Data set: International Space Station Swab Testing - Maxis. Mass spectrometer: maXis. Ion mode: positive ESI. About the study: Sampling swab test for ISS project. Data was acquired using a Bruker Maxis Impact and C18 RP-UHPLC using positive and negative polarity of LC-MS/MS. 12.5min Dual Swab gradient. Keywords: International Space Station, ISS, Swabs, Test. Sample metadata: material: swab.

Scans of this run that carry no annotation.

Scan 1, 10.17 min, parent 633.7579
pic 117.0897 / 2
pic 157.1044 / 3
pic 287.1535 / 7
pic 345.1919 / 4
pic 365.1389 / 3
pic 389.2547 / 6
pic 403.2356 / 5
pic 404.2391 / 3
pic 445.2858 / 2
pic 461.2704 / 4
pic 467.3140 / 4
pic 467.8185 / 2
pic 474.2990 / 3
pic 474.8024 / 3
pic 503.3191 / 6
pic 505.3315 / 4
pic 519.3170 / 2
pic 532.3434 / 3
pic 577.3625 / 3
pic 619.3990 / 3
pic 631.4645 / 4
pic 633.7572 / 100

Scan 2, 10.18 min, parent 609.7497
pic 117.0925 / 2
pic 225.0423 / 2
pic 237.1239 / 2
pic 313.2065 / 3
pic 337.1049 / 2
pic 365.1350 / 3
pic 389.2472 / 4
pic 409.2633 / 2
pic 438.8001 / 2
pic 447.2948 / 3
pic 467.3086 / 2
pic 506.3520 / 2
pic 564.3890 / 2
pic 606.4478 / 3
pic 607.4416 / 3
pic 609.7501 / 100

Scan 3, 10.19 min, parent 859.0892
pic 115.0756 / 8
pic 117.0918 / 15
pic 157.1237 / 11
pic 175.1342 / 15
pic 186.1238 / 7
pic 215.1452 / 7
pic 233.1758 / 9
pic 313.1986 / 7
pic 331.2137 / 7
pic 389.2521 / 12
pic 447.2969 / 21
pic 505.3383 / 15
pic 506.3387 / 8
pic 563.3820 / 8
pic 619.4161 / 8
pic 621.4241 / 8
pic 679.4638 / 16
pic 680.4696 / 5
pic 737.5094 / 15
pic 795.5563 / 17
pic 853.5981 / 10
pic 859.0860 / 100

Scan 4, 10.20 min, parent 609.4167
pic 80.9485 / 1
pic 115.0768 / 1
pic 117.0935 / 1
pic 171.1054 / 2
pic 175.1333 / 1
pic 204.0908 / 1
pic 233.1770 / 2
pic 313.2039 / 1
pic 331.2099 / 2
pic 380.2419 / 1
pic 387.2412 / 1
pic 389.2511 / 1
pic 409.2657 / 1
pic 445.2936 / 1
pic 447.2994 / 2
pic 448.3019 / 1
pic 503.3309 / 1
pic 505.3293 / 2
pic 525.3422 / 1
pic 563.3783 / 1
pic 607.4427 / 1
pic 609.4160 / 100

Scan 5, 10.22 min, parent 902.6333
pic 99.0820 / 1
pic 115.0775 / 2
pic 117.0923 / 3
pic 175.1281 / 1
pic 186.1240 / 1
pic 233.1794 / 1
pic 327.1803 / 1
pic 447.2988 / 2
pic 505.3444 / 1
pic 563.3784 / 1
pic 564.3796 / 1
pic 621.4234 / 2
pic 679.4674 / 2
pic 737.5035 / 3
pic 738.5150 / 1
pic 795.5430 / 2
pic 796.5535 / 1
pic 873.6139 / 1
pic 874.1063 / 2
pic 899.9742 / 1
pic 900.6375 / 1
pic 902.6312 / 100

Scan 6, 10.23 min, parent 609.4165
pic 117.0917 / 1
pic 175.1351 / 1
pic 313.1992 / 1
pic 351.2343 / 1
pic 365.1385 / 1
pic 380.2504 / 1
pic 389.2516 / 2
pic 390.2555 / 1
pic 409.2701 / 1
pic 409.7735 / 1
pic 411.3701 / 1
pic 438.2872 / 1
pic 438.7971 / 1
pic 447.2904 / 2
pic 467.3094 / 2
pic 503.3329 / 1
pic 505.3431 / 1
pic 525.3662 / 1
pic 525.8501 / 1
pic 561.3607 / 1
pic 563.3801 / 2
pic 609.4157 / 100

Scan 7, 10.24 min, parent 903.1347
pic 99.0814 / 1
pic 157.1031 / 2
pic 175.1352 / 2
pic 215.1422 / 1
pic 233.1779 / 1
pic 244.1648 / 2
pic 389.2557 / 1
pic 447.2978 / 2
pic 505.3375 / 2
pic 563.3887 / 2
pic 621.4255 / 1
pic 679.4652 / 2
pic 737.5060 / 1
pic 795.5523 / 1
pic 853.6028 / 1
pic 854.6056 / 1
pic 873.6183 / 1
pic 874.1013 / 1
pic 874.6096 / 1
pic 900.6558 / 1
pic 901.6240 / 13
pic 903.1316 / 100

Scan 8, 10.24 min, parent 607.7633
pic 117.0929 / 49
pic 157.1264 / 37
pic 175.1332 / 27
pic 186.1253 / 30
pic 313.1998 / 29
pic 371.2425 / 26
pic 380.2480 / 34
pic 389.2531 / 76
pic 409.2719 / 55
pic 438.2862 / 44
pic 438.7883 / 26
pic 447.2967 / 78
pic 467.3110 / 28
pic 467.8210 / 23
pic 496.3384 / 35
pic 505.3403 / 100
pic 525.3558 / 34
pic 563.3766 / 90
pic 605.4392 / 44

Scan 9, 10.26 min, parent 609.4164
pic 117.0921 / 1
pic 175.1337 / 1
pic 186.1236 / 1
pic 313.2040 / 1
pic 371.2425 / 1
pic 380.2498 / 1
pic 380.7488 / 1
pic 389.2535 / 2
pic 409.2711 / 1
pic 438.2943 / 1
pic 447.2951 / 2
pic 467.3129 / 1
pic 467.8163 / 1
pic 496.3266 / 1
pic 505.3415 / 2
pic 554.3762 / 1
pic 563.3796 / 1
pic 609.4156 / 100

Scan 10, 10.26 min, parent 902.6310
pic 99.0829 / 2
pic 117.0918 / 3
pic 157.1044 / 1
pic 175.1353 / 1
pic 186.1245 / 2
pic 244.1703 / 1
pic 313.2013 / 1
pic 389.2556 / 1
pic 447.2943 / 1
pic 505.3364 / 2
pic 506.3399 / 1
pic 563.3798 / 2
pic 564.3827 / 1
pic 621.4202 / 2
pic 679.4666 / 2
pic 680.4581 / 1
pic 737.5024 / 2
pic 795.5549 / 1
pic 796.5540 / 1
pic 853.5975 / 1
pic 900.6271 / 1
pic 902.6296 / 100

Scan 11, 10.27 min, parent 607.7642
pic 117.0918 / 62
pic 175.1352 / 45
pic 186.1250 / 27
pic 313.2014 / 26
pic 331.2155 / 30
pic 351.2280 / 39
pic 371.2425 / 30
pic 380.2489 / 28
pic 389.2539 / 74
pic 409.2697 / 52
pic 438.2916 / 43
pic 438.7915 / 32
pic 445.2896 / 26
pic 447.2946 / 100
pic 467.3103 / 30
pic 467.8119 / 29
pic 496.3364 / 34
pic 503.3175 / 27
pic 505.3400 / 68
pic 563.3812 / 71
pic 564.3833 / 31
pic 605.4389 / 24

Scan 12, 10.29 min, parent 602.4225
pic 117.0920 / 53
pic 175.1330 / 45
pic 313.2017 / 43
pic 331.2089 / 31
pic 351.2294 / 37
pic 371.2431 / 27
pic 380.2475 / 59
pic 389.2543 / 83
pic 409.2663 / 65
pic 409.7688 / 30
pic 429.2860 / 31
pic 438.2892 / 68
pic 438.7918 / 34
pic 447.2944 / 100
pic 467.3108 / 70
pic 467.8086 / 33
pic 496.3332 / 54
pic 505.3367 / 36
pic 525.3521 / 27
pic 563.3811 / 31
pic 599.4034 / 28
pic 600.0635 / 30

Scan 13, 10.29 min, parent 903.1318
pic 87.0457 / 1
pic 115.0762 / 1
pic 117.0923 / 1
pic 157.1220 / 1
pic 175.1349 / 1
pic 186.1250 / 1
pic 233.1764 / 1
pic 389.2581 / 1
pic 447.2947 / 1
pic 448.2992 / 1
pic 505.3354 / 2
pic 563.3826 / 2
pic 621.4242 / 2
pic 622.4257 / 1
pic 679.4683 / 2
pic 680.4648 / 1
pic 737.5091 / 2
pic 738.5049 / 1
pic 795.5552 / 1
pic 854.5944 / 1
pic 901.6262 / 7
pic 903.1318 / 100

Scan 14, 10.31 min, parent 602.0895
pic 117.0924 / 55
pic 175.1346 / 37
pic 186.1252 / 32
pic 313.2023 / 38
pic 322.2041 / 26
pic 331.2120 / 36
pic 351.2285 / 39
pic 371.2426 / 40
pic 380.2519 / 38
pic 389.2517 / 96
pic 390.2599 / 29
pic 409.2703 / 66
pic 409.7701 / 27
pic 438.2926 / 59
pic 438.7917 / 35
pic 445.2822 / 31
pic 447.2961 / 100
pic 467.3126 / 65
pic 496.3289 / 32
pic 505.3383 / 82
pic 563.3862 / 26
pic 600.0688 / 29

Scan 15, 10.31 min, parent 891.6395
pic 115.0757 / 36
pic 117.0926 / 54
pic 157.1228 / 39
pic 175.1347 / 65
pic 186.1258 / 46
pic 233.1757 / 47
pic 371.2420 / 25
pic 389.2530 / 61
pic 447.2952 / 79
pic 505.3392 / 53
pic 563.3786 / 71
pic 621.4249 / 47
pic 622.4299 / 21
pic 679.4658 / 64
pic 737.5037 / 57
pic 738.5070 / 23
pic 795.5505 / 69
pic 853.5934 / 34
pic 887.6066 / 54
pic 888.1055 / 100
pic 888.6096 / 92
pic 889.1137 / 54

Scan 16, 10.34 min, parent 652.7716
pic 209.0776 / 3
pic 251.1595 / 3
pic 273.1777 / 3
pic 309.1978 / 3
pic 337.1076 / 55
pic 338.1091 / 11
pic 345.1924 / 4
pic 365.1398 / 3
pic 389.2542 / 3
pic 403.2330 / 5
pic 416.2585 / 4
pic 447.2935 / 6
pic 467.3180 / 5
pic 474.3073 / 4
pic 496.3289 / 4
pic 503.3212 / 5
pic 519.3152 / 3
pic 532.3390 / 3
pic 532.8633 / 3
pic 561.3749 / 3
pic 649.4077 / 3
pic 652.7703 / 100

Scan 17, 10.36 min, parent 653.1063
pic 273.1711 / 4
pic 329.1937 / 2
pic 331.2119 / 4
pic 337.1065 / 38
pic 338.1086 / 8
pic 345.1920 / 5
pic 346.1940 / 3
pic 380.2441 / 2
pic 389.2561 / 2
pic 403.2334 / 3
pic 438.7913 / 3
pic 445.2776 / 2
pic 447.2917 / 4
pic 474.2967 / 2
pic 503.3229 / 3
pic 503.8205 / 3
pic 519.3177 / 2
pic 561.3619 / 3
pic 621.4299 / 3
pic 622.4172 / 2
pic 633.4370 / 2
pic 653.1054 / 100

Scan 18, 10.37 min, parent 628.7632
pic 99.0805 / 3
pic 117.0922 / 4
pic 209.1159 / 2
pic 223.0622 / 4
pic 299.0651 / 3
pic 351.2253 / 2
pic 355.0716 / 3
pic 359.0391 / 2
pic 371.2497 / 2
pic 380.2507 / 2
pic 409.7726 / 2
pic 438.2816 / 4
pic 447.3009 / 7
pic 467.3186 / 2
pic 505.3395 / 3
pic 563.3669 / 2
pic 609.4008 / 2
pic 609.7510 / 3
pic 610.4203 / 3
pic 621.4294 / 5
pic 627.0909 / 2
pic 628.7629 / 100

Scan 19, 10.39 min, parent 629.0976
pic 117.0922 / 2
pic 223.0695 / 1
pic 233.1736 / 1
pic 285.0110 / 1
pic 337.1047 / 1
pic 380.2502 / 1
pic 387.2420 / 1
pic 389.2525 / 2
pic 438.7930 / 1
pic 447.2928 / 2
pic 467.3121 / 2
pic 496.3272 / 2
pic 496.8368 / 1
pic 503.3222 / 1
pic 505.3380 / 3
pic 506.3379 / 1
pic 561.3650 / 2
pic 563.3833 / 3
pic 564.3797 / 2
pic 621.4197 / 2
pic 625.5029 / 1
pic 629.0978 / 100

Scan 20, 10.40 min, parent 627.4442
pic 99.0806 / 10
pic 117.0928 / 12
pic 157.1220 / 10
pic 175.1339 / 14
pic 223.0665 / 11
pic 380.2463 / 12
pic 389.2530 / 28
pic 409.2628 / 15
pic 438.2924 / 25
pic 438.7927 / 12
pic 447.2960 / 18
pic 448.2982 / 15
pic 496.8341 / 14
pic 505.3396 / 14
pic 506.3373 / 10
pic 525.8567 / 10
pic 542.0139 / 17
pic 563.3847 / 26
pic 621.4237 / 20
pic 624.0362 / 100
pic 625.0388 / 23
pic 625.5064 / 17

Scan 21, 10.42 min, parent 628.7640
pic 115.0777 / 1
pic 117.0917 / 2
pic 175.1349 / 1
pic 299.0653 / 1
pic 313.2047 / 1
pic 371.2401 / 1
pic 380.2462 / 1
pic 389.2545 / 2
pic 409.2692 / 2
pic 409.7741 / 1
pic 438.2879 / 1
pic 438.7922 / 1
pic 447.2999 / 3
pic 467.3067 / 2
pic 496.3358 / 1
pic 505.3343 / 2
pic 525.3542 / 1
pic 563.3818 / 1
pic 621.4214 / 2
pic 625.5066 / 1
pic 626.5119 / 1
pic 628.7637 / 100

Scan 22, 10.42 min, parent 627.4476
pic 117.0928 / 10
pic 175.1325 / 12
pic 351.2233 / 13
pic 371.2391 / 11
pic 380.2466 / 13
pic 389.2554 / 27
pic 409.2691 / 20
pic 409.7708 / 13
pic 438.2886 / 16
pic 438.7975 / 15
pic 447.2949 / 26
pic 467.3141 / 27
pic 467.8069 / 10
pic 496.3334 / 16
pic 505.3387 / 29
pic 525.8544 / 12
pic 563.3804 / 23
pic 621.4171 / 24
pic 622.4219 / 13
pic 624.0369 / 100
pic 625.0433 / 15
pic 625.5008 / 18

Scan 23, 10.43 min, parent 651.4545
pic 97.0648 / 6
pic 186.1266 / 10
pic 273.1711 / 9
pic 287.1510 / 13
pic 323.1466 / 6
pic 331.2089 / 9
pic 337.1067 / 100
pic 338.1104 / 18
pic 345.1980 / 11
pic 389.2508 / 12
pic 403.2328 / 11
pic 409.2739 / 5
pic 416.2589 / 7
pic 416.7650 / 5
pic 445.2841 / 7
pic 467.3282 / 5
pic 505.3438 / 6
pic 577.3590 / 5
pic 628.7564 / 7
pic 629.4276 / 6
pic 648.5036 / 8
pic 649.4562 / 8

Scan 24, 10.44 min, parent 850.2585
pic 149.0479 / 6
pic 223.0663 / 23
pic 225.0453 / 7
pic 239.0952 / 9
pic 267.0004 / 12
pic 281.0521 / 18
pic 285.0103 / 21
pic 297.0817 / 13
pic 299.0637 / 48
pic 300.0648 / 9
pic 355.0724 / 100
pic 356.0737 / 38
pic 357.0713 / 22
pic 359.0320 / 24
pic 360.0260 / 7
pic 361.0309 / 10
pic 371.1033 / 36
pic 372.0989 / 13
pic 373.1019 / 12
pic 429.0948 / 23
pic 430.1019 / 7
pic 445.1210 / 18

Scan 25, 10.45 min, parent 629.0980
pic 117.0911 / 1
pic 175.1348 / 1
pic 313.1987 / 1
pic 331.2130 / 1
pic 355.0699 / 1
pic 380.2473 / 1
pic 387.2400 / 1
pic 389.2545 / 2
pic 409.2677 / 1
pic 409.7701 / 1
pic 429.2838 / 1
pic 438.2872 / 2
pic 438.7919 / 1
pic 445.2818 / 1
pic 447.2939 / 2
pic 467.3132 / 1
pic 467.8143 / 1
pic 496.3340 / 1
pic 505.3377 / 2
pic 563.3820 / 2
pic 621.4230 / 2
pic 629.0978 / 100

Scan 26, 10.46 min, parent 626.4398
pic 117.0921 / 7
pic 175.1346 / 7
pic 331.2094 / 4
pic 380.2489 / 7
pic 389.2533 / 10
pic 409.2729 / 6
pic 409.7738 / 5
pic 438.2950 / 9
pic 438.7952 / 4
pic 447.2943 / 12
pic 448.3057 / 4
pic 467.3140 / 9
pic 467.8167 / 6
pic 478.9955 / 5
pic 496.3330 / 8
pic 505.3380 / 12
pic 541.0117 / 11
pic 559.0245 / 5
pic 563.3776 / 11
pic 621.4202 / 13
pic 623.0371 / 100
pic 624.0402 / 27

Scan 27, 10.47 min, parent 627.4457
pic 117.0922 / 51
pic 175.1364 / 31
pic 313.2001 / 42
pic 331.2097 / 37
pic 371.2396 / 29
pic 380.2482 / 40
pic 389.2536 / 71
pic 390.2602 / 24
pic 409.2695 / 56
pic 409.7675 / 27
pic 438.2911 / 44
pic 438.7924 / 30
pic 447.2956 / 97
pic 467.3133 / 49
pic 496.3336 / 44
pic 503.3275 / 24
pic 505.3391 / 68
pic 525.3550 / 32
pic 563.3786 / 47
pic 564.3866 / 28
pic 621.4211 / 73
pic 624.0390 / 100

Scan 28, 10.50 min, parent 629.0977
pic 117.0922 / 1
pic 175.1342 / 1
pic 313.2014 / 1
pic 331.2114 / 1
pic 351.2266 / 1
pic 371.2430 / 1
pic 380.2480 / 1
pic 389.2527 / 2
pic 409.2703 / 2
pic 409.7703 / 1
pic 438.2914 / 2
pic 438.7912 / 1
pic 447.2949 / 3
pic 467.3091 / 1
pic 496.3319 / 1
pic 496.8371 / 1
pic 503.3200 / 1
pic 505.3368 / 2
pic 563.3787 / 2
pic 621.4237 / 2
pic 622.4286 / 1
pic 629.0977 / 100

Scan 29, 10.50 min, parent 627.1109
pic 117.0926 / 60
pic 175.1336 / 47
pic 313.2012 / 39
pic 331.2149 / 37
pic 351.2256 / 29
pic 380.2474 / 48
pic 389.2534 / 88
pic 409.2696 / 62
pic 409.7717 / 33
pic 438.2901 / 63
pic 438.7945 / 30
pic 447.2964 / 100
pic 467.3102 / 51
pic 467.8116 / 36
pic 496.3331 / 53
pic 496.8342 / 36
pic 505.3380 / 82
pic 563.3810 / 77
pic 564.3855 / 30
pic 621.4263 / 75
pic 622.4290 / 29
pic 624.0348 / 77

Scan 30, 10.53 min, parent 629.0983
pic 117.0921 / 1
pic 175.1336 / 1
pic 313.2007 / 1
pic 331.2115 / 1
pic 351.2271 / 1
pic 371.2448 / 1
pic 380.2508 / 1
pic 389.2514 / 2
pic 409.2711 / 1
pic 438.2909 / 1
pic 438.7928 / 1
pic 447.2960 / 3
pic 467.3113 / 1
pic 467.8128 / 1
pic 496.3345 / 1
pic 505.3376 / 2
pic 525.3517 / 1
pic 563.3791 / 2
pic 564.3856 / 1
pic 621.4254 / 2
pic 622.4273 / 1
pic 629.0975 / 100

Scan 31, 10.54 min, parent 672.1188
pic 157.1248 / 2
pic 287.1462 / 4
pic 313.2000 / 2
pic 331.2094 / 3
pic 345.1942 / 4
pic 346.1985 / 2
pic 387.2295 / 3
pic 389.2521 / 3
pic 403.2310 / 2
pic 409.2657 / 2
pic 438.2938 / 3
pic 445.2811 / 5
pic 447.2978 / 4
pic 461.2742 / 4
pic 467.3130 / 3
pic 468.3156 / 3
pic 474.3057 / 4
pic 503.3186 / 3
pic 505.3349 / 3
pic 561.3712 / 5
pic 563.3810 / 4
pic 672.1183 / 100

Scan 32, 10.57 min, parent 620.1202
pic 289.9450 / 8
pic 290.9286 / 5
pic 331.9569 / 11
pic 351.9625 / 7
pic 389.2540 / 7
pic 393.9726 / 21
pic 409.2700 / 6
pic 413.9789 / 13
pic 415.9761 / 14
pic 438.2891 / 6
pic 447.2964 / 9
pic 455.9899 / 19
pic 457.9850 / 7
pic 467.3105 / 8
pic 475.9966 / 22
pic 477.9934 / 38
pic 478.9921 / 6
pic 496.3321 / 8
pic 505.3377 / 5
pic 540.0095 / 100
pic 541.0114 / 9
pic 558.0202 / 35

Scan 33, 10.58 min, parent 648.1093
pic 115.0776 / 1
pic 117.0923 / 4
pic 175.1330 / 2
pic 337.1058 / 16
pic 351.7311 / 2
pic 380.2522 / 2
pic 389.2578 / 2
pic 409.2755 / 2
pic 437.2864 / 1
pic 438.2853 / 3
pic 438.7879 / 1
pic 445.2803 / 1
pic 447.2979 / 4
pic 467.3085 / 2
pic 496.3295 / 3
pic 561.3715 / 1
pic 619.4060 / 1
pic 621.4188 / 3
pic 628.7675 / 2
pic 629.0977 / 2
pic 646.4975 / 1
pic 648.1097 / 100

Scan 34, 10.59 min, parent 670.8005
pic 131.0708 / 52
pic 157.1212 / 43
pic 211.0971 / 37
pic 280.1741 / 36
pic 287.1502 / 79
pic 329.1971 / 61
pic 331.2084 / 49
pic 345.1925 / 100
pic 387.2380 / 57
pic 389.2565 / 82
pic 403.2308 / 92
pic 409.2677 / 52
pic 416.2594 / 52
pic 438.2925 / 60
pic 438.7997 / 36
pic 445.2775 / 38
pic 461.2811 / 54
pic 496.3398 / 44
pic 503.3246 / 60
pic 503.8285 / 38
pic 505.3360 / 58
pic 621.4211 / 81

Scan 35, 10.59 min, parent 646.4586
pic 81.0331 / 36
pic 115.0765 / 74
pic 117.0923 / 69
pic 175.1334 / 52
pic 337.1067 / 100
pic 380.2499 / 63
pic 387.2419 / 35
pic 389.2578 / 71
pic 409.2706 / 81
pic 438.2951 / 65
pic 445.2783 / 59
pic 447.2941 / 77
pic 496.3310 / 65
pic 503.3198 / 45
pic 505.3327 / 85
pic 525.3579 / 43
pic 554.3809 / 42
pic 561.3558 / 45
pic 563.3769 / 59
pic 583.3937 / 37
pic 621.4237 / 83
pic 622.4299 / 48

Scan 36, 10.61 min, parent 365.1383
pic 95.0896 / 3
pic 119.0855 / 3
pic 193.0856 / 5
pic 209.0809 / 3
pic 243.0986 / 5
pic 307.1542 / 4
pic 363.1817 / 4
pic 365.1374 / 100

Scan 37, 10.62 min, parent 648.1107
pic 117.0919 / 2
pic 175.1336 / 1
pic 186.1240 / 1
pic 331.2120 / 1
pic 337.1082 / 4
pic 338.1127 / 1
pic 342.2221 / 1
pic 380.2490 / 2
pic 389.2545 / 3
pic 409.2690 / 2
pic 409.7733 / 1
pic 438.2935 / 2
pic 445.2784 / 1
pic 447.2940 / 3
pic 467.3147 / 1
pic 496.3282 / 1
pic 503.3365 / 1
pic 505.3376 / 2
pic 525.3569 / 1
pic 563.3801 / 2
pic 621.4219 / 3
pic 648.1109 / 100

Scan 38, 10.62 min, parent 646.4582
pic 117.0935 / 54
pic 175.1346 / 59
pic 186.1252 / 39
pic 337.1042 / 36
pic 351.2263 / 53
pic 380.2490 / 52
pic 389.2554 / 73
pic 409.2722 / 60
pic 409.7730 / 45
pic 429.2831 / 32
pic 438.2948 / 81
pic 438.7914 / 36
pic 445.2794 / 40
pic 447.2943 / 100
pic 467.3143 / 60
pic 496.3356 / 47
pic 503.3191 / 35
pic 505.3375 / 70
pic 525.3557 / 38
pic 563.3774 / 71
pic 621.4191 / 67
pic 622.4300 / 51

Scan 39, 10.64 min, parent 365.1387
pic 121.1034 / 4
pic 163.0799 / 4
pic 179.0652 / 4
pic 187.1112 / 5
pic 195.1049 / 4
pic 243.1025 / 5
pic 244.1020 / 4
pic 251.0908 / 4
pic 319.1872 / 4
pic 363.1805 / 8
pic 365.1390 / 100

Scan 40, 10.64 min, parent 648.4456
pic 115.0765 / 1
pic 117.0920 / 1
pic 175.1353 / 1
pic 337.1071 / 3
pic 342.2208 / 1
pic 351.2286 / 1
pic 380.2492 / 2
pic 389.2542 / 2
pic 409.2687 / 2
pic 409.7672 / 1
pic 438.2888 / 2
pic 438.7960 / 1
pic 447.2939 / 2
pic 448.3000 / 1
pic 467.3120 / 2
pic 496.3314 / 2
pic 505.3405 / 2
pic 506.3404 / 1
pic 525.3539 / 1
pic 563.3808 / 2
pic 621.4235 / 2
pic 648.4445 / 100

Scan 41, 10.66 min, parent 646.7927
pic 117.0924 / 56
pic 175.1344 / 36
pic 186.1240 / 32
pic 233.1749 / 33
pic 313.2004 / 41
pic 331.2118 / 39
pic 351.2274 / 34
pic 371.2445 / 31
pic 380.2489 / 63
pic 389.2525 / 100
pic 409.2720 / 63
pic 438.2896 / 86
pic 438.7893 / 46
pic 447.2958 / 95
pic 467.3131 / 72
pic 467.8136 / 36
pic 496.3324 / 76
pic 505.3369 / 74
pic 525.3488 / 38
pic 563.3763 / 71
pic 621.4252 / 82
pic 622.4236 / 34

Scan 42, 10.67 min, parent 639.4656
pic 117.0939 / 47
pic 175.1342 / 46
pic 313.2023 / 37
pic 351.2276 / 32
pic 380.2481 / 42
pic 389.2537 / 93
pic 409.2689 / 100
pic 409.7712 / 36
pic 437.2834 / 29
pic 438.2897 / 91
pic 438.7916 / 41
pic 447.2961 / 85
pic 466.3060 / 31
pic 467.3108 / 68
pic 467.8150 / 36
pic 496.3309 / 61
pic 496.8388 / 44
pic 505.3357 / 49
pic 525.3538 / 53
pic 525.8535 / 31
pic 563.3745 / 26
pic 621.4222 / 37

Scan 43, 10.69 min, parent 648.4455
pic 117.0920 / 1
pic 175.1331 / 1
pic 313.2006 / 1
pic 331.2110 / 1
pic 337.1064 / 2
pic 371.2420 / 1
pic 380.2464 / 2
pic 380.7508 / 1
pic 389.2534 / 2
pic 409.2690 / 2
pic 409.7709 / 1
pic 438.2903 / 2
pic 438.7925 / 1
pic 447.2943 / 2
pic 467.3110 / 2
pic 496.3349 / 1
pic 496.8346 / 1
pic 505.3386 / 2
pic 525.3548 / 1
pic 563.3792 / 2
pic 621.4236 / 2
pic 648.4449 / 100

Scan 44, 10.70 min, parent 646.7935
pic 117.0926 / 44
pic 157.1033 / 29
pic 175.1337 / 40
pic 313.2015 / 47
pic 331.2120 / 34
pic 351.2269 / 34
pic 371.2440 / 38
pic 380.2493 / 61
pic 389.2527 / 89
pic 409.2685 / 68
pic 409.7690 / 32
pic 438.2911 / 77
pic 438.7917 / 36
pic 447.2966 / 100
pic 467.3130 / 74
pic 496.3322 / 66
pic 505.3387 / 74
pic 525.3575 / 35
pic 554.3782 / 34
pic 563.3797 / 73
pic 621.4238 / 82
pic 622.4295 / 33

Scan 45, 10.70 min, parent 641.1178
pic 117.0918 / 53
pic 313.2005 / 46
pic 331.2130 / 42
pic 351.2302 / 37
pic 380.2492 / 81
pic 389.2520 / 90
pic 409.2691 / 85
pic 409.7697 / 44
pic 438.2911 / 94
pic 438.7935 / 56
pic 447.2956 / 96
pic 448.3008 / 36
pic 467.3119 / 100
pic 467.8110 / 53
pic 496.3324 / 77
pic 496.8355 / 42
pic 505.3348 / 53
pic 525.3568 / 46
pic 621.4227 / 50
pic 638.0967 / 69
pic 638.4279 / 77
pic 638.7617 / 61

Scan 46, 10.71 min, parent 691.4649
pic 117.0916 / 2
pic 175.1347 / 2
pic 197.0808 / 3
pic 345.1908 / 3
pic 380.2599 / 2
pic 403.2321 / 4
pic 409.2681 / 4
pic 409.7708 / 3
pic 416.2561 / 3
pic 447.2985 / 5
pic 474.3020 / 3
pic 475.3112 / 2
pic 496.3258 / 3
pic 503.3156 / 2
pic 504.3349 / 3
pic 505.3371 / 4
pic 519.3220 / 3
pic 532.3391 / 3
pic 561.3622 / 3
pic 648.4396 / 6
pic 679.4683 / 2
pic 691.4644 / 100

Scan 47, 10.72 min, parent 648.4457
pic 117.0915 / 1
pic 175.1343 / 1
pic 313.1999 / 1
pic 331.2092 / 1
pic 337.1059 / 1
pic 380.2475 / 1
pic 389.2531 / 2
pic 409.2684 / 1
pic 409.7719 / 1
pic 438.2911 / 1
pic 438.7935 / 1
pic 447.2969 / 2
pic 467.3123 / 1
pic 467.8153 / 1
pic 496.3357 / 1
pic 505.3386 / 2
pic 525.3549 / 1
pic 563.3820 / 1
pic 564.3819 / 1
pic 621.4215 / 2
pic 622.4281 / 1
pic 648.4448 / 100

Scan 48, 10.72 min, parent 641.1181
pic 117.0932 / 52
pic 175.1339 / 38
pic 186.1240 / 32
pic 313.1999 / 29
pic 351.2263 / 44
pic 380.2488 / 63
pic 389.2532 / 72
pic 409.2694 / 97
pic 409.7711 / 34
pic 438.2900 / 100
pic 438.7921 / 34
pic 447.2969 / 95
pic 467.3102 / 78
pic 467.8172 / 33
pic 496.3336 / 55
pic 505.3415 / 48
pic 525.3535 / 30
pic 563.3810 / 34
pic 621.4222 / 31
pic 638.0954 / 31
pic 638.4271 / 39
pic 638.7643 / 39

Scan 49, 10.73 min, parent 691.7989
pic 115.0765 / 2
pic 117.0925 / 2
pic 287.1496 / 2
pic 331.2100 / 2
pic 345.1901 / 2
pic 387.2436 / 2
pic 389.2511 / 3
pic 403.2332 / 3
pic 438.2912 / 3
pic 445.2837 / 2
pic 447.2955 / 3
pic 474.3009 / 3
pic 496.8377 / 2
pic 503.3212 / 2
pic 561.8623 / 2
pic 563.3796 / 2
pic 621.4210 / 1
pic 648.1152 / 2
pic 648.4398 / 3
pic 648.7751 / 2
pic 679.4616 / 2
pic 691.7994 / 100

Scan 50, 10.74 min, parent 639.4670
pic 117.0919 / 59
pic 175.1342 / 39
pic 186.1252 / 32
pic 313.2022 / 50
pic 331.2104 / 34
pic 351.2266 / 46
pic 371.2415 / 36
pic 380.2486 / 92
pic 389.2546 / 90
pic 409.2691 / 95
pic 409.7700 / 47
pic 438.2905 / 100
pic 438.7916 / 64
pic 447.2957 / 86
pic 467.3094 / 79
pic 467.8132 / 53
pic 496.3337 / 76
pic 496.8348 / 31
pic 505.3383 / 47
pic 525.3539 / 54
pic 554.3775 / 34
pic 563.3792 / 31

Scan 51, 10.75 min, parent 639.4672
pic 117.0931 / 57
pic 175.1332 / 32
pic 186.1266 / 29
pic 313.1982 / 40
pic 351.2252 / 41
pic 371.2427 / 32
pic 380.2478 / 70
pic 380.7491 / 35
pic 389.2530 / 60
pic 409.2688 / 82
pic 409.7695 / 33
pic 438.2903 / 99
pic 438.7906 / 44
pic 447.2968 / 100
pic 467.3119 / 75
pic 467.8152 / 52
pic 496.3312 / 52
pic 496.8359 / 29
pic 505.3380 / 49
pic 525.3536 / 45
pic 563.3816 / 40
pic 621.4243 / 37

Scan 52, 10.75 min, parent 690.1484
pic 287.1459 / 100
pic 331.2093 / 59
pic 345.1953 / 84
pic 380.2513 / 54
pic 387.2420 / 62
pic 389.2492 / 60
pic 409.2689 / 72
pic 416.2588 / 84
pic 438.7857 / 59
pic 445.2814 / 73
pic 461.2779 / 59
pic 467.3168 / 80
pic 474.2951 / 73
pic 503.3242 / 79
pic 503.8228 / 72
pic 505.3356 / 60
pic 532.3464 / 78
pic 561.8693 / 53
pic 563.3759 / 59
pic 621.4275 / 57
pic 648.1118 / 58
pic 648.4424 / 68

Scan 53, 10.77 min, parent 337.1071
pic 69.0716 / 22
pic 81.0705 / 8
pic 83.0881 / 28
pic 95.0859 / 11
pic 97.0656 / 17
pic 97.1025 / 27
pic 100.0790 / 16
pic 107.0885 / 9
pic 109.1039 / 16
pic 111.0815 / 19
pic 111.1189 / 11
pic 114.0950 / 12
pic 121.1029 / 25
pic 125.0971 / 22
pic 128.1096 / 16
pic 135.1189 / 22
pic 139.1109 / 8
pic 149.1348 / 16
pic 296.3315 / 11
pic 303.3092 / 8
pic 335.2199 / 7
pic 337.1059 / 100

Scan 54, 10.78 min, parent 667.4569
pic 117.0921 / 3
pic 137.0581 / 2
pic 233.1181 / 2
pic 311.1873 / 2
pic 331.2132 / 2
pic 387.2370 / 2
pic 389.2569 / 2
pic 408.7626 / 2
pic 447.2985 / 3
pic 467.3067 / 2
pic 496.3301 / 2
pic 503.3170 / 2
pic 505.3300 / 2
pic 563.3782 / 3
pic 583.3881 / 2
pic 621.4351 / 3
pic 648.1125 / 17
pic 648.4467 / 18
pic 648.7878 / 7
pic 649.1185 / 4
pic 658.1168 / 2
pic 667.4570 / 100

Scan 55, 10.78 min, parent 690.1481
pic 186.1234 / 40
pic 287.1475 / 44
pic 331.2086 / 81
pic 345.1877 / 69
pic 380.2511 / 38
pic 387.2372 / 46
pic 389.2566 / 42
pic 403.2344 / 68
pic 409.2697 / 69
pic 438.7970 / 44
pic 445.2818 / 71
pic 447.2943 / 100
pic 461.2790 / 41
pic 474.3026 / 39
pic 496.3281 / 43
pic 503.3232 / 39
pic 532.3423 / 43
pic 563.3812 / 42
pic 621.4170 / 38
pic 648.1088 / 37
pic 648.4451 / 48
pic 679.4589 / 35

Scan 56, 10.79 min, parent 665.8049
pic 175.1334 / 26
pic 232.1136 / 24
pic 379.2403 / 19
pic 389.2533 / 41
pic 409.2719 / 26
pic 429.2838 / 18
pic 438.2888 / 43
pic 447.2967 / 41
pic 496.3289 / 39
pic 505.3411 / 30
pic 525.3525 / 22
pic 563.3813 / 45
pic 564.3842 / 22
pic 621.4241 / 28
pic 648.1098 / 100
pic 648.4435 / 95
pic 648.7836 / 60
pic 649.1112 / 24
pic 657.7780 / 21
pic 663.4227 / 21
pic 663.4752 / 40
pic 663.7835 / 18

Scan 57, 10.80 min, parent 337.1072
pic 69.0729 / 17
pic 83.0869 / 35
pic 85.1037 / 9
pic 86.0609 / 10
pic 93.0711 / 11
pic 95.0871 / 16
pic 97.0676 / 11
pic 97.1031 / 20
pic 100.0778 / 18
pic 107.0863 / 27
pic 109.1001 / 11
pic 111.0813 / 19
pic 121.1022 / 15
pic 125.0995 / 16
pic 128.1069 / 17
pic 135.1180 / 38
pic 139.1135 / 12
pic 149.1317 / 26
pic 163.1492 / 14
pic 177.1651 / 13
pic 191.1826 / 11
pic 337.1072 / 100

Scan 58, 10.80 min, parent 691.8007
pic 229.1070 / 3
pic 287.1507 / 4
pic 309.1964 / 1
pic 313.2047 / 1
pic 331.2119 / 2
pic 345.1933 / 3
pic 389.2522 / 2
pic 403.2343 / 2
pic 409.2724 / 2
pic 416.2621 / 2
pic 445.2780 / 2
pic 447.2996 / 2
pic 461.2717 / 2
pic 467.3162 / 1
pic 467.8139 / 2
pic 496.8361 / 2
pic 525.3536 / 2
pic 532.3427 / 2
pic 621.4233 / 2
pic 648.4478 / 2
pic 679.4683 / 2
pic 691.8007 / 100

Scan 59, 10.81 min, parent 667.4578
pic 117.0913 / 1
pic 175.1351 / 1
pic 313.1991 / 1
pic 380.2495 / 2
pic 389.2517 / 2
pic 409.2679 / 3
pic 438.2901 / 2
pic 438.7949 / 1
pic 447.2945 / 2
pic 466.3044 / 1
pic 467.3146 / 1
pic 496.3294 / 1
pic 503.3258 / 1
pic 505.3391 / 1
pic 525.3544 / 1
pic 563.3815 / 2
pic 621.4234 / 2
pic 648.1101 / 5
pic 648.4431 / 7
pic 648.7784 / 2
pic 649.1095 / 1
pic 667.4573 / 100

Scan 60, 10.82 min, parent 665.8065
pic 115.0769 / 50
pic 117.0943 / 49
pic 233.1747 / 33
pic 331.2128 / 32
pic 351.2263 / 38
pic 379.2436 / 31
pic 380.2502 / 72
pic 387.2404 / 35
pic 389.2526 / 68
pic 409.2714 / 71
pic 438.2909 / 76
pic 438.7932 / 33
pic 447.2977 / 76
pic 467.3084 / 89
pic 496.3330 / 46
pic 505.3364 / 54
pic 525.3551 / 33
pic 563.3868 / 35
pic 621.4210 / 49
pic 648.1113 / 100
pic 648.4408 / 79
pic 663.4615 / 52

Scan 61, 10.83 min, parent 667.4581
pic 115.0779 / 1
pic 117.0929 / 1
pic 175.1346 / 1
pic 380.2506 / 2
pic 389.2550 / 2
pic 409.2725 / 1
pic 438.2915 / 2
pic 438.7928 / 1
pic 447.2956 / 2
pic 467.3115 / 2
pic 496.3351 / 2
pic 496.8326 / 1
pic 505.3375 / 2
pic 506.3427 / 1
pic 525.3493 / 1
pic 563.3853 / 2
pic 621.4219 / 1
pic 648.1112 / 3
pic 648.4478 / 4
pic 648.7819 / 2
pic 649.1182 / 1
pic 667.4581 / 100

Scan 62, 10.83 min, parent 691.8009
pic 117.0923 / 1
pic 273.1692 / 2
pic 287.1493 / 4
pic 331.2103 / 2
pic 345.1932 / 4
pic 380.2530 / 2
pic 389.2507 / 2
pic 403.2304 / 3
pic 438.2879 / 1
pic 445.2784 / 2
pic 447.2980 / 3
pic 461.2719 / 2
pic 467.3109 / 1
pic 496.3368 / 2
pic 503.3208 / 1
pic 505.3495 / 1
pic 506.3412 / 1
pic 532.3433 / 2
pic 635.4048 / 1
pic 667.4600 / 2
pic 667.7933 / 2
pic 691.7996 / 100

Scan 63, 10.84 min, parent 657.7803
pic 117.0915 / 10
pic 175.1339 / 15
pic 371.2453 / 8
pic 380.2474 / 11
pic 380.7531 / 8
pic 389.2556 / 12
pic 409.2702 / 11
pic 409.7742 / 11
pic 437.2856 / 8
pic 438.2899 / 21
pic 438.7949 / 8
pic 445.2791 / 9
pic 447.2960 / 15
pic 466.3080 / 8
pic 467.3103 / 20
pic 467.8190 / 11
pic 496.3352 / 12
pic 496.8343 / 12
pic 525.3514 / 15
pic 525.8571 / 10
pic 642.4459 / 8
pic 657.7748 / 100
